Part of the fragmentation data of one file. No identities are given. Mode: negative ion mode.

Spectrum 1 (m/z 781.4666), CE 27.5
peaks <- data.frame(peak_mz = c(61.9883, 70.9661, 70.9693, 75.0886, 104.8899, 115.8840, 139.0455, 159.9999, 255.2338, 710.4348),
  y = c(100, 13, 16, 9, 11, 10, 10, 9, 17, 11))

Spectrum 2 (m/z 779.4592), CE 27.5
peaks <- data.frame(peak_mz = c(59.0138, 61.9884, 71.0137, 78.9589, 89.0245, 116.9289, 161.0460, 167.1084, 195.1395, 205.1233, 223.1339, 224.1374, 235.0822, 251.2023, 253.0925, 255.2306, 277.2172, 277.2476, 278.2209, 309.2089, 459.2238, 460.2285),
  y = c(23, 8, 4, 3, 4, 2, 3, 2, 11, 7, 100, 8, 3, 3, 10, 2, 84, 4, 8, 4, 14, 2))

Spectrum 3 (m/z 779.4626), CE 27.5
peaks <- data.frame(peak_mz = c(61.9883, 79.9574, 96.9601, 265.1478, 266.1508),
  y = c(8, 2, 78, 100, 8))

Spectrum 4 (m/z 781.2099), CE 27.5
peaks <- data.frame(peak_mz = c(59.0138, 71.0138, 85.0296, 133.0294, 151.0036, 285.0403, 286.0439, 461.0723, 462.0760),
  y = c(6, 3, 2, 5, 4, 100, 9, 47, 7))

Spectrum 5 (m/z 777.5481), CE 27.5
peaks <- data.frame(peak_mz = c(61.9883),
  y = c(100))

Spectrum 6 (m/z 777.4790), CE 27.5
peaks <- data.frame(peak_mz = c(59.0138, 71.0138, 89.0244, 101.0245, 113.0245, 167.1078, 195.1027, 195.1391, 223.1339, 247.1702, 253.0929, 265.1808, 266.1845, 275.2015, 293.2122, 294.2157, 541.3900),
  y = c(5, 4, 3, 3, 2, 12, 4, 9, 5, 4, 24, 79, 9, 5, 100, 11, 3))

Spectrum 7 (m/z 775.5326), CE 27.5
peaks <- data.frame(peak_mz = c(61.9883),
  y = c(100))

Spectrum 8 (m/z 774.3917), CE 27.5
peaks <- data.frame(peak_mz = c(61.9883),
  y = c(100))

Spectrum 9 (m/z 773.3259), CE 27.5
peaks <- data.frame(peak_mz = c(61.9883, 78.9591, 79.9574, 96.9601),
  y = c(10, 7, 3, 100))

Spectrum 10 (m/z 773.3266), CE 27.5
peaks <- data.frame(peak_mz = c(61.9883, 78.9590, 79.9574, 96.9601),
  y = c(12, 7, 5, 100))

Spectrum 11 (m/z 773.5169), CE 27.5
peaks <- data.frame(peak_mz = c(61.9883),
  y = c(100))

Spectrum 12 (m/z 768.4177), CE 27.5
peaks <- data.frame(peak_mz = c(61.9883),
  y = c(100))

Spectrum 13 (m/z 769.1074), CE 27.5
peaks <- data.frame(peak_mz = c(59.0138, 61.9883, 79.9574, 96.9601, 135.0453, 136.0165, 151.0401, 161.0245),
  y = c(3, 56, 4, 100, 3, 3, 4, 5))

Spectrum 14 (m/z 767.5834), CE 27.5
peaks <- data.frame(peak_mz = c(61.9884, 171.1028, 277.2173, 278.2209, 295.2278, 296.2311, 471.3478, 472.3513),
  y = c(5, 17, 22, 2, 96, 10, 100, 19))

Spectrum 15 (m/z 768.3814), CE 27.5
peaks <- data.frame(peak_mz = c(59.0138, 61.9883, 71.0138, 85.0296, 101.0244, 113.0245, 133.0298, 161.0245, 162.0279, 456.1261, 457.3199, 601.3557, 619.3646, 661.3729, 662.3762),
  y = c(53, 100, 5, 2, 3, 2, 2, 9, 3, 2, 3, 7, 5, 10, 4))

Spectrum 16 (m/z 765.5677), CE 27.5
peaks <- data.frame(peak_mz = c(59.0140, 61.9883, 135.0451, 161.0246, 171.1024, 195.1385, 223.1332, 249.1853, 275.2011, 293.2130, 294.2159, 391.3009, 407.3312, 451.3203, 452.3252, 453.3366, 454.3421, 471.3480, 472.3517),
  y = c(4, 9, 4, 5, 6, 3, 3, 4, 9, 12, 4, 2, 6, 6, 2, 35, 9, 100, 20))

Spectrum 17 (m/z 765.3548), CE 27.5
peaks <- data.frame(peak_mz = c(60.9931, 88.9881, 89.0244),
  y = c(18, 100, 8))

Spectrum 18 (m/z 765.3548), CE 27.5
peaks <- data.frame(peak_mz = c(60.9931, 88.0041, 88.9881, 89.0244),
  y = c(18, 3, 100, 16))

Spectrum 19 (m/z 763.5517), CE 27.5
peaks <- data.frame(peak_mz = c(61.9883, 121.1021, 125.0970, 185.1186, 291.1966, 292.1998, 471.3478, 472.3512),
  y = c(7, 5, 3, 7, 67, 7, 100, 17))

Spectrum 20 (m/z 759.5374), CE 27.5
peaks <- data.frame(peak_mz = c(61.9883),
  y = c(100))

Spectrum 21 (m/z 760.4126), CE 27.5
peaks <- data.frame(peak_mz = c(59.0138, 61.9883, 71.0139, 85.0294, 101.0247, 593.4077, 611.4163, 612.4204, 653.4272),
  y = c(36, 100, 5, 3, 3, 5, 10, 3, 6))

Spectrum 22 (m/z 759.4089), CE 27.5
peaks <- data.frame(peak_mz = c(61.9883, 138.8863, 143.0806, 161.0301, 207.1024, 225.1132, 277.2171, 279.2327, 280.2375, 445.7131, 723.4309),
  y = c(83, 9, 7, 7, 52, 19, 11, 100, 11, 8, 24))

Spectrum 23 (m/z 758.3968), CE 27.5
peaks <- data.frame(peak_mz = c(61.9883),
  y = c(100))

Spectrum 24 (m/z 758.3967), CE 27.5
peaks <- data.frame(peak_mz = c(61.9883),
  y = c(100))

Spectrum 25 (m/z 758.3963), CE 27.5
peaks <- data.frame(peak_mz = c(61.9883),
  y = c(100))

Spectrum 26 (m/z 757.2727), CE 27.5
peaks <- data.frame(peak_mz = c(59.0138, 134.0612, 198.0927, 228.0899, 239.1185, 241.0981, 242.1015, 256.1215, 257.1244, 300.1117, 315.1349, 316.1379, 337.1177, 397.1401, 398.1491, 545.2209, 605.2391, 637.2596, 649.2296, 650.2341, 681.2538),
  y = c(9, 6, 3, 4, 10, 74, 6, 40, 4, 10, 100, 11, 2, 7, 4, 2, 7, 2, 7, 2, 3))

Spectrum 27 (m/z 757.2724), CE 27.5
peaks <- data.frame(peak_mz = c(59.0138, 134.0613, 198.0925, 228.0901, 239.1189, 241.0981, 242.1015, 256.1216, 257.1245, 300.1115, 315.1349, 316.1378, 397.1403),
  y = c(5, 2, 3, 3, 11, 76, 7, 42, 4, 9, 100, 10, 6))

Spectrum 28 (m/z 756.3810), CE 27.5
peaks <- data.frame(peak_mz = c(61.9883),
  y = c(100))

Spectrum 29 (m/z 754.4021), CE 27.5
peaks <- data.frame(peak_mz = c(61.9883, 199.1339, 277.2177),
  y = c(100, 5, 4))

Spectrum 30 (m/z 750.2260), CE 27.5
peaks <- data.frame(peak_mz = c(59.0138, 61.9883, 617.2048),
  y = c(4, 100, 3))

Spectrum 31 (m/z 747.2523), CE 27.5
peaks <- data.frame(peak_mz = c(59.0138, 455.1724, 473.1823, 496.1378, 512.1338, 513.1360, 526.1485, 527.1558, 600.1893, 601.1910, 613.1927, 614.2017, 615.2044, 632.1732, 646.1915, 647.1922, 687.2293, 747.2518),
  y = c(100, 3, 5, 2, 10, 3, 11, 4, 2, 4, 2, 69, 28, 2, 11, 3, 5, 52))

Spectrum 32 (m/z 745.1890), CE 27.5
peaks <- data.frame(peak_mz = c(59.0138, 61.9883, 71.0138, 72.9930, 135.0453, 161.0246, 179.0354, 243.1134, 269.0933, 281.0935, 294.0638, 295.0740, 309.0881, 310.0961, 335.2229, 341.1136, 385.1041, 386.1097, 565.1461, 583.1558, 584.1591, 745.1867),
  y = c(4, 100, 3, 4, 7, 7, 4, 3, 6, 4, 3, 3, 10, 3, 5, 4, 10, 3, 3, 20, 5, 6))

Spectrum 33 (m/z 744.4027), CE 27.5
peaks <- data.frame(peak_mz = c(61.9883),
  y = c(100))

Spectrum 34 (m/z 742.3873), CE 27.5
peaks <- data.frame(peak_mz = c(61.9883, 209.1181, 277.2175, 278.2204),
  y = c(100, 4, 5, 3))

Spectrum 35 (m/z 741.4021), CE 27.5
peaks <- data.frame(peak_mz = c(59.0138, 61.9882, 63.0239, 70.0589, 71.0138, 101.0246, 105.0194, 135.0451, 143.0505, 151.0767, 161.0242, 162.0688, 175.0762, 177.0919, 209.0609, 253.0506, 254.0540, 487.3429, 488.3463, 503.3376, 504.3431, 697.4171),
  y = c(18, 4, 3, 3, 3, 2, 4, 2, 3, 2, 3, 5, 2, 4, 2, 100, 8, 71, 13, 3, 2, 14))

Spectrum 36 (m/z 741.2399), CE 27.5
peaks <- data.frame(peak_mz = c(199.0402, 209.0603, 211.0401, 224.0479, 227.0350, 227.0715, 228.0422, 237.0562, 238.0630, 239.0704, 240.0428, 241.0504, 249.0558, 255.0660, 267.0659, 283.0610, 311.0560, 312.0594, 355.0457),
  y = c(5, 2, 7, 2, 42, 2, 21, 3, 3, 3, 7, 5, 2, 5, 6, 3, 100, 11, 7))

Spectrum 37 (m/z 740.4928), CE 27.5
peaks <- data.frame(peak_mz = c(61.9883),
  y = c(100))

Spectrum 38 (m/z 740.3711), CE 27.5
peaks <- data.frame(peak_mz = c(61.9883),
  y = c(100))

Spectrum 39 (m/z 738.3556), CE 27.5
peaks <- data.frame(peak_mz = c(61.9883),
  y = c(100))

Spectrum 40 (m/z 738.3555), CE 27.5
peaks <- data.frame(peak_mz = c(61.9883),
  y = c(100))

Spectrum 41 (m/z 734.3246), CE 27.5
peaks <- data.frame(peak_mz = c(59.0138, 61.9883, 487.3432, 527.3364, 528.3409, 529.3528),
  y = c(4, 100, 2, 2, 5, 6))

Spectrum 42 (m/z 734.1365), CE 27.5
peaks <- data.frame(peak_mz = c(59.0138, 61.9882, 72.9931, 96.9600, 109.0295, 123.0451, 133.0295, 135.0453, 149.0247, 150.0322, 161.0245, 162.0276, 179.0349, 197.0454, 267.0661, 268.0700, 311.0569, 312.0609, 313.0704, 359.0770, 360.0807, 487.3057),
  y = c(4, 4, 9, 5, 3, 4, 18, 21, 7, 7, 100, 5, 15, 16, 11, 2, 11, 2, 5, 42, 5, 2))

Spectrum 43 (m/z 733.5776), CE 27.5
peaks <- data.frame(peak_mz = c(61.9883, 277.2165, 455.3529, 456.3566),
  y = c(2, 5, 100, 20))

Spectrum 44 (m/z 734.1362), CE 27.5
peaks <- data.frame(peak_mz = c(72.9931, 109.0296, 123.0453, 133.0295, 135.0453, 149.0244, 161.0244, 162.0279, 179.0351, 197.0455, 267.0655, 283.0619, 311.0561, 313.0717, 359.0772, 360.0803, 491.0988, 671.1432),
  y = c(10, 2, 5, 19, 25, 3, 100, 5, 17, 18, 7, 3, 16, 3, 49, 5, 3, 2))

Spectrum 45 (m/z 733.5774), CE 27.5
peaks <- data.frame(peak_mz = c(58.0301, 61.9883, 65.9822, 83.9875, 217.9226, 255.2339, 277.2181, 436.8450, 453.3376, 454.3405, 542.2206, 594.3746),
  y = c(2, 8, 2, 2, 2, 3, 2, 2, 100, 22, 2, 2))

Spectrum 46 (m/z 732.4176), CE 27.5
peaks <- data.frame(peak_mz = c(61.9883),
  y = c(100))

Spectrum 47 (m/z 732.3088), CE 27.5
peaks <- data.frame(peak_mz = c(61.9883, 96.9601),
  y = c(100, 14))

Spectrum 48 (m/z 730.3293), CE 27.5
peaks <- data.frame(peak_mz = c(61.9883),
  y = c(100))

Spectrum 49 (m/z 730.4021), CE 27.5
peaks <- data.frame(peak_mz = c(61.9883),
  y = c(100))

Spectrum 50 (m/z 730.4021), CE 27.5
peaks <- data.frame(peak_mz = c(61.9883),
  y = c(100))

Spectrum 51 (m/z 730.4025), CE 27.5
peaks <- data.frame(peak_mz = c(59.0138, 61.9883, 93.0346, 135.0453, 137.0244, 161.0245, 269.1390, 569.2250),
  y = c(4, 100, 2, 3, 4, 3, 3, 2))

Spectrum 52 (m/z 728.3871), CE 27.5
peaks <- data.frame(peak_mz = c(61.9883),
  y = c(100))

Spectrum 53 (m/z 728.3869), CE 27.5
peaks <- data.frame(peak_mz = c(61.9883, 506.3466),
  y = c(100, 2))

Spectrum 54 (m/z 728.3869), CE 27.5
peaks <- data.frame(peak_mz = c(61.9883, 506.3468),
  y = c(100, 2))

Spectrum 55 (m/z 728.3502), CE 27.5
peaks <- data.frame(peak_mz = c(61.9883),
  y = c(100))

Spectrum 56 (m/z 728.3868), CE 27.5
peaks <- data.frame(peak_mz = c(61.9883),
  y = c(100))

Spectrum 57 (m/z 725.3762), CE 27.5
peaks <- data.frame(peak_mz = c(59.0138, 61.9884, 69.0346, 71.0137, 89.0243, 167.1077, 179.1439, 195.1392, 197.1183, 205.1233, 223.1339, 224.1375, 235.0826, 253.0927, 441.2118, 459.2239, 460.2281, 665.3578),
  y = c(13, 2, 2, 2, 2, 3, 3, 10, 6, 9, 100, 8, 3, 5, 2, 14, 2, 2))

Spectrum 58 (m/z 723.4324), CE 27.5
peaks <- data.frame(peak_mz = c(59.0138, 71.0138, 83.0502, 163.1129, 209.1182, 210.1217, 227.1288, 253.0928, 277.2171, 278.2204),
  y = c(2, 2, 4, 4, 100, 7, 10, 7, 47, 5))

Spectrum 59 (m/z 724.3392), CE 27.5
peaks <- data.frame(peak_mz = c(59.0138, 61.9883),
  y = c(2, 100))

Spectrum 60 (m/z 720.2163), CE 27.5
peaks <- data.frame(peak_mz = c(59.0137, 61.9883),
  y = c(2, 100))

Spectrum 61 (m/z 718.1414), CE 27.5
peaks <- data.frame(peak_mz = c(61.9883, 109.0293, 119.0502, 133.0296, 135.0452, 149.0243, 150.0322, 161.0245, 162.0279, 163.0401, 179.0352, 181.0506, 267.0660, 311.0560, 312.0597, 313.0720, 343.0822, 344.0842),
  y = c(8, 2, 5, 17, 11, 4, 4, 100, 5, 10, 5, 23, 8, 13, 2, 2, 43, 4))

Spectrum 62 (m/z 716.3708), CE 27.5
peaks <- data.frame(peak_mz = c(61.9883),
  y = c(100))

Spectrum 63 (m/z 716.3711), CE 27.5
peaks <- data.frame(peak_mz = c(61.9883),
  y = c(100))

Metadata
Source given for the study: Perilla frutescens
Instrument: Q Exactive
Data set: Reference metabolome of Perilla frutescens, several tissues, redundant spectra removed
